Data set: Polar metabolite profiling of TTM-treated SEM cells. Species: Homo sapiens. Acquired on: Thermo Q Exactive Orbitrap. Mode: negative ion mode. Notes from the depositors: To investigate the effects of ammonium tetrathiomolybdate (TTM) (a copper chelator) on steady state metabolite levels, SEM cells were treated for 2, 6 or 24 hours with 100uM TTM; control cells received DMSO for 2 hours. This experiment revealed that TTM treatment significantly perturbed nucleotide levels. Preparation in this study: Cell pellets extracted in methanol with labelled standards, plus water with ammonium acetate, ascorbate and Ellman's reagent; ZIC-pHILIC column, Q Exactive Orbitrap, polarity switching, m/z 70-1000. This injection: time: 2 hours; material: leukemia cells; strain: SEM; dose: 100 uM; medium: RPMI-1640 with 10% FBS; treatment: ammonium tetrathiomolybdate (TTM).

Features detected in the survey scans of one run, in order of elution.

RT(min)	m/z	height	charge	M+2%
1.79	243.123	2.1e5	-	-
1.81	849.609	9.8e5	-	-
1.81	226.029	2.7e5	-	-
1.81	747.038	2.6e5	-	-
1.81	787.534	2.1e5	-	-
1.83	744.556	9.0e5	-	-
1.83	478.293	2.9e5	-	-
1.83	498.288	2.6e5	-	-
1.83	243.179	2.2e5	-	-
1.85	211.097	5.4e5	-	-
1.89	548.965	2.9e6	-	-
1.89	422.972	6.5e5	-	-
1.89	456.973	5.4e5	-	-
1.89	227.128	3.2e5	-	-
1.89	267.123	2.4e5	-	-
1.91	639.899	4.4e5	-	-
1.91	241.108	3.1e5	-	-
1.91	458.968	2.8e5	-	-
1.91	376.973	2.4e5	-	-
1.91	873.673	2.3e5	-	-
1.93	135.030	1.1e6	-	-
1.93	598.958	2.4e5	-	-
1.97	354.961	3.3e5	-	-
1.97	597.963	2.6e5	-	-
1.99	591.942	2.3e5	-	-
2.02	194.905	1.1e6	-	-
2.02	596.961	9.0e5	-	-
2.02	165.092	5.4e5	-	-
2.02	203.092	5.0e5	-	-
2.02	272.883	3.0e5	-	-
2.02	344.026	2.4e5	-	-
2.02	135.971	2.0e5	-	-
2.04	143.107	1.5e6	-	-
2.04	242.176	1.2e6	-	-
2.04	279.044	1.2e6	-	-
2.04	135.030	1.0e6	-	-
2.04	221.045	5.7e5	-	-
2.04	212.012	5.7e5	-	-
2.04	323.034	5.1e5	-	-
2.04	167.107	3.9e5	-	-
2.06	457.052	1.2e6	1	-
2.06	201.113	4.1e5	-	-
2.06	209.045	3.7e5	-	-
2.06	199.097	3.5e5	-	-
2.06	257.981	3.3e5	-	-
2.06	154.947	2.3e5	-	-
2.06	261.097	2.2e5	-	-
2.06	413.063	2.1e5	-	-
2.06	195.905	2.1e5	-	-
2.12	197.996	6.5e5	-	-
2.12	393.980	6.2e5	-	-
2.12	245.102	2.8e5	-	-
2.12	197.081	2.3e5	-	-
2.12	281.150	2.1e5	-	-
2.12	224.038	2.1e5	-	-
2.12	199.993	2.0e5	-	-
2.14	195.029	2.3e6	1	-
2.14	129.092	1.4e6	-	-
2.14	299.040	1.2e6	1	-
2.14	312.054	5.5e5	-	-
2.14	231.087	2.7e5	-	-
2.16	122.007	1.6e6	-	-
2.16	213.113	4.1e5	-	-
2.18	178.983	3.5e5	-	-
2.18	561.969	3.0e5	-	-
2.18	149.992	2.6e5	-	-
2.20	297.025	5.6e5	-	-
2.20	175.097	3.5e5	-	-
2.20	536.042	2.0e5	-	-
2.22	171.102	1.2e6	-	-
2.22	529.996	3.2e5	-	-
2.26	648.982	1.7e6	-	-
2.26	187.097	7.3e5	-	-
2.26	225.076	4.8e5	-	-
2.26	212.020	4.6e5	-	-
2.26	334.050	4.0e5	-	-
2.26	183.102	3.7e5	-	-
2.26	243.087	3.6e5	-	-
2.26	297.061	3.4e5	-	-
2.26	149.993	2.4e5	-	-
2.26	183.049	2.3e5	-	-
2.26	135.002	2.3e5	-	-
2.27	199.975	3.4e6	1	33
2.27	115.076	2.4e6	-	-
2.27	126.995	1.7e6	1	39
2.27	199.009	2.8e5	-	-
2.29	125.987	1.2e6	-	-
2.29	143.979	6.2e5	-	-
2.29	169.087	5.1e5	-	-
2.29	127.984	4.4e5	-	-
2.29	526.164	3.6e5	-	-
2.29	290.990	2.7e5	-	-
2.31	141.982	1.7e6	-	-
2.31	129.055	9.3e5	-	-
2.31	196.025	8.5e5	-	-
2.31	155.071	5.4e5	-	-
2.31	71.890	4.5e5	-	-
2.31	320.034	3.0e5	-	-
2.31	623.980	3.0e5	-	-
2.31	125.097	2.0e5	-	-
2.33	239.055	1.7e6	1	9
2.33	152.035	1.5e6	-	-
2.33	246.034	6.6e5	-	-
2.33	649.985	6.0e5	1	-
2.33	197.012	5.7e5	-	-
2.33	167.048	4.6e5	-	-
2.33	350.984	3.3e5	-	-
2.33	154.063	2.7e5	-	-
2.33	71.888	2.6e5	-	-
2.35	199.061	3.2e5	-	-
2.35	198.040	2.3e5	-	-
2.37	116.907	9.1e5	-	-
2.37	140.035	5.6e5	-	-
2.39	172.025	4.1e5	-	-
2.39	160.897	3.8e5	-	-
2.39	120.901	3.8e5	-	-
2.39	306.966	2.4e5	-	-
2.41	118.904	8.8e5	-	-
2.41	242.066	5.3e5	-	-
2.41	369.046	3.5e5	-	-
2.41	148.999	2.3e5	-	-
2.43	162.894	3.4e5	-	-
2.43	148.987	2.6e5	-	-
2.45	149.993	2.8e5	-	-
2.49	138.019	3.8e6	-	-
2.49	131.071	8.7e5	-	-
2.49	195.066	2.7e5	-	-
2.51	329.051	7.4e5	-	-
2.54	261.936	1.1e6	-	-
2.54	192.066	9.3e5	-	-
2.54	121.983	3.7e5	-	-
2.54	174.997	2.4e5	-	-
2.56	180.987	3.5e6	-	-
2.56	91.022	1.4e6	-	-
2.56	126.011	9.2e5	-	-
2.56	172.991	2.3e5	-	-
2.56	435.032	2.1e5	-	-
2.56	429.022	2.0e5	-	-
2.58	215.019	1.0e6	-	-
2.58	128.009	3.1e5	-	-
2.60	136.994	2.1e6	-	-
2.60	240.051	1.6e6	1	-
2.60	454.317	1.2e6	1	-
2.60	129.019	1.1e6	-	-
2.60	468.952	8.1e5	-	-
2.60	364.060	7.4e5	1	-
2.60	186.040	7.0e5	-	-
2.60	322.907	6.3e5	-	-
2.60	178.984	6.0e5	-	-
2.60	166.984	5.8e5	-	-
2.60	284.023	5.0e5	-	-
2.60	307.959	3.2e5	-	-
2.60	264.051	2.2e5	-	-
2.60	408.004	2.0e5	-	-
2.62	122.002	6.2e5	-	-
2.62	449.969	3.1e5	-	-
2.62	508.011	2.1e5	-	-
2.64	210.012	3.8e5	-	-
2.64	482.348	2.7e5	-	-
2.66	83.014	1.4e6	-	-
2.66	179.988	5.0e5	-	-
2.66	201.040	4.2e5	-	-
2.66	149.993	3.1e5	-	-
2.68	147.056	2.3e6	1	-
2.68	194.011	2.2e6	-	-
2.68	245.066	8.8e5	-	-
2.68	219.041	6.3e5	-	-
2.68	178.985	5.7e5	-	-
2.68	148.988	3.1e5	-	-
2.68	213.076	2.6e5	-	-
2.70	209.009	3.7e6	-	-
2.70	150.990	2.1e6	-	-
2.70	241.035	1.9e6	1	-
2.70	448.965	1.5e6	-	-
2.70	239.019	1.2e6	-	-
2.70	407.001	1.1e6	-	-
2.70	396.947	1.1e6	1	-
2.70	136.040	7.1e5	-	-
2.70	207.029	6.3e5	-	-
2.70	122.024	5.0e5	-	-
2.70	149.000	3.9e5	-	-
2.70	237.040	3.8e5	-	-
2.70	418.035	3.6e5	-	-
2.70	235.024	2.4e5	-	-
2.70	315.035	2.1e5	-	-
2.70	134.047	2.1e5	-	-
2.70	201.076	2.0e5	-	-
2.72	147.020	3.6e6	-	-
2.72	220.018	2.3e6	1	-
2.72	261.061	9.1e5	-	-
2.72	297.025	6.3e5	-	-
2.72	179.000	5.4e5	-	-
2.72	208.025	4.6e5	-	-
2.72	190.054	4.4e5	-	-
2.72	225.004	4.1e5	-	-
2.72	206.046	2.6e5	-	-
2.74	223.024	6.9e5	-	-
2.74	127.985	2.4e5	-	-
2.76	211.024	9.0e5	-	-
2.76	327.035	5.2e5	-	-
2.76	238.035	5.1e5	-	-
2.76	150.056	4.0e5	-	-
2.76	159.029	2.7e5	-	-
2.76	167.047	2.1e5	-	-
2.78	447.974	3.6e6	-	-
2.78	182.045	2.9e6	-	-
2.78	270.061	2.6e6	1	-
2.78	161.989	2.4e6	-	-
2.78	194.045	2.0e6	1	-
2.78	255.050	1.1e6	-	-
2.78	226.072	8.9e5	-	-
2.78	225.040	8.6e5	-	-
2.78	359.001	8.1e5	-	-
2.78	172.958	7.7e5	-	-
2.78	582.990	3.3e5	-	-
2.78	280.046	3.3e5	-	-
2.78	415.006	3.2e5	-	-
2.78	185.009	3.2e5	-	-
2.78	133.994	3.0e5	-	-
2.78	148.023	2.9e5	-	-
2.78	178.014	2.7e5	-	-
2.78	266.030	2.6e5	-	-
2.78	295.045	2.4e5	-	-
2.78	254.030	2.4e5	-	-
2.78	529.995	2.2e5	-	-
2.80	169.014	1.1e6	-	-
2.80	389.008	6.3e5	-	-
2.80	253.035	5.2e5	-	-
2.80	258.920	4.5e5	-	-
2.80	143.071	3.1e5	-	-
2.80	154.947	2.5e5	-	-
2.80	310.002	2.5e5	-	-
2.82	165.019	2.9e6	1	-
2.82	157.014	8.8e5	-	-
2.82	113.024	6.2e5	-	-
2.82	366.970	5.0e5	-	-
2.82	224.986	2.0e5	-	-
2.83	154.998	2.3e6	-	-
2.83	199.024	2.1e6	1	-
2.83	254.066	1.3e6	1	-
2.83	353.049	9.1e5	1	-
2.83	192.030	8.1e5	-	-
2.83	141.019	5.9e5	-	-
2.83	210.077	5.4e5	-	-
2.83	126.019	4.8e5	-	-
2.83	180.030	4.8e5	-	-
2.83	322.049	3.8e5	-	-
2.83	213.004	3.5e5	-	-
2.83	98.025	3.4e5	-	-
2.83	183.049	3.4e5	-	-
2.83	197.012	3.4e5	-	-
2.83	148.988	3.3e5	-	-
2.83	99.008	3.3e5	-	-
2.83	227.056	3.2e5	-	-
2.83	265.035	2.1e5	-	-
2.83	200.979	2.1e5	-	-
2.85	189.040	1.6e6	-	-
2.85	229.035	1.2e6	-	-
2.85	178.051	9.6e5	-	-
2.85	82.030	7.8e5	-	-
2.85	212.056	7.6e5	-	-
2.85	453.024	6.5e5	1	-
2.85	111.008	5.6e5	-	-
2.85	181.014	4.6e5	-	-
2.85	265.046	4.0e5	-	-
2.85	266.066	2.8e5	-	-
2.87	198.040	1.1e6	-	-
2.87	108.045	4.6e5	-	-
2.87	252.051	4.4e5	-	-
2.87	311.040	3.6e5	-	-
2.87	149.993	2.9e5	-	-
2.87	128.010	2.2e5	-	-
2.89	154.051	8.2e5	-	-
2.89	208.061	2.9e5	-	-
2.89	238.127	2.1e5	-	-
2.91	226.035	1.3e6	1	-
2.91	350.045	6.8e5	-	-
2.91	127.040	6.1e5	-	-
2.91	224.020	5.6e5	-	-
2.91	110.024	4.3e5	-	-
2.91	328.013	3.0e5	-	-
2.91	150.019	2.6e5	-	-
2.91	209.056	2.3e5	-	-
2.91	181.061	2.0e5	-	-
2.93	259.045	1.7e6	1	-
2.93	210.040	1.2e6	-	-
2.93	137.024	8.4e5	-	-
2.93	490.880	6.9e5	-	-
2.93	267.050	3.6e5	-	-
2.93	347.098	3.0e5	-	-
2.93	284.077	2.6e5	-	-
2.93	160.897	2.3e5	-	-
2.93	325.056	2.2e5	-	-
2.95	287.040	1.3e6	-	-
2.95	313.056	9.7e5	-	-
2.95	202.035	8.1e5	-	-
2.95	426.285	7.9e5	-	-
2.95	297.061	5.1e5	-	-
2.95	269.066	3.0e5	-	-
2.97	222.040	7.5e5	-	-
2.97	271.045	7.3e5	-	-
2.97	480.890	5.6e5	-	-
2.97	181.050	5.0e5	-	-
2.97	198.954	3.9e5	-	-
2.97	458.934	3.8e5	-	-
2.99	139.051	5.9e5	-	-
2.99	317.051	5.2e5	-	-
2.99	315.071	4.1e5	-	-
2.99	312.072	3.0e5	-	-
2.99	153.019	2.6e5	-	-
2.99	303.072	2.1e5	-	-
3.01	462.898	7.0e5	-	-
3.01	359.062	4.6e5	-	-
3.01	211.061	3.7e5	-	-
3.01	173.045	2.8e5	-	-
3.01	261.980	2.1e5	-	-
3.03	213.040	1.1e6	-	-
3.03	273.061	9.5e5	-	-
3.03	142.051	5.7e5	-	-
3.03	343.067	4.6e5	-	-
3.03	197.045	3.3e5	-	-
3.03	166.998	3.1e5	-	-
3.03	365.044	2.7e5	-	-
3.03	287.077	2.6e5	-	-
3.03	370.929	2.4e5	-	-
3.03	345.082	2.2e5	-	-
3.05	138.019	3.3e6	-	-
3.05	127.003	3.3e6	-	-
3.05	168.030	1.9e6	-	-
3.05	392.985	1.6e6	-	-
3.05	196.061	9.6e5	-	-
3.05	167.035	6.2e5	-	-
3.05	123.020	5.0e5	-	-
3.05	469.055	4.6e5	-	-
3.05	283.045	4.6e5	-	-
3.05	197.056	4.2e5	-	-
3.05	282.061	4.0e5	-	-
3.05	289.056	3.7e5	-	-
3.05	327.072	2.2e5	-	-
3.05	173.018	2.2e5	-	-
3.07	107.991	2.5e6	-	-
3.07	151.963	1.5e6	-	-
3.07	124.040	9.8e5	-	-
3.07	551.017	5.5e5	-	-
3.07	285.061	5.4e5	-	-
3.07	224.056	5.3e5	-	-
3.07	111.056	4.3e5	-	-
3.07	363.108	4.2e5	-	-
3.07	345.046	4.0e5	-	-
3.07	217.035	3.1e5	-	-
3.07	177.996	2.9e5	-	-
3.07	296.077	2.9e5	-	-
3.07	341.051	2.3e5	-	-
3.08	147.030	1.5e6	-	-
3.08	183.029	1.4e6	-	-
3.08	83.014	1.3e6	-	-
3.08	228.051	1.1e6	-	-
3.08	260.922	1.0e6	-	-
3.08	109.040	7.0e5	-	-
3.08	234.061	6.3e5	-	-
3.08	413.029	5.8e5	-	-
3.08	319.969	5.0e5	-	-
3.08	165.067	3.8e5	-	-
3.08	151.997	3.6e5	-	-
3.08	149.993	3.5e5	-	-
3.08	123.045	3.3e5	-	-
3.08	258.061	3.0e5	-	-
3.08	412.955	2.5e5	-	-
3.08	109.029	2.5e5	-	-
3.10	167.993	1.3e6	-	-
3.10	327.028	9.5e5	-	-
3.10	171.030	8.7e5	-	-
3.10	317.087	5.1e5	-	-
3.10	164.035	3.5e5	-	-
3.10	157.050	2.7e5	-	-
3.10	165.055	2.5e5	-	-
3.10	168.066	2.4e5	-	-
3.10	131.035	2.2e5	-	-
3.12	410.959	3.5e6	-	-
3.12	365.974	3.2e6	1	-
3.12	275.040	2.7e6	1	-
3.12	243.050	1.3e6	-	-
3.12	231.050	1.1e6	-	-
3.12	216.933	6.4e5	-	-
3.12	414.919	6.0e5	-	-
3.12	245.030	3.0e5	-	-
3.12	331.067	3.0e5	-	-
3.12	887.565	2.9e5	-	-
3.12	315.035	2.1e5	-	-
3.14	124.991	2.5e6	-	-
3.14	151.051	1.6e6	-	-
3.14	123.994	6.6e5	-	-
3.14	552.934	3.5e5	-	-
3.14	264.072	3.2e5	-	-
3.14	154.000	2.6e5	-	-
3.16	107.061	9.4e5	-	-
3.16	183.077	6.3e5	-	-
3.16	159.066	4.3e5	-	-
3.16	143.035	3.7e5	-	-
3.16	203.056	3.6e5	-	-
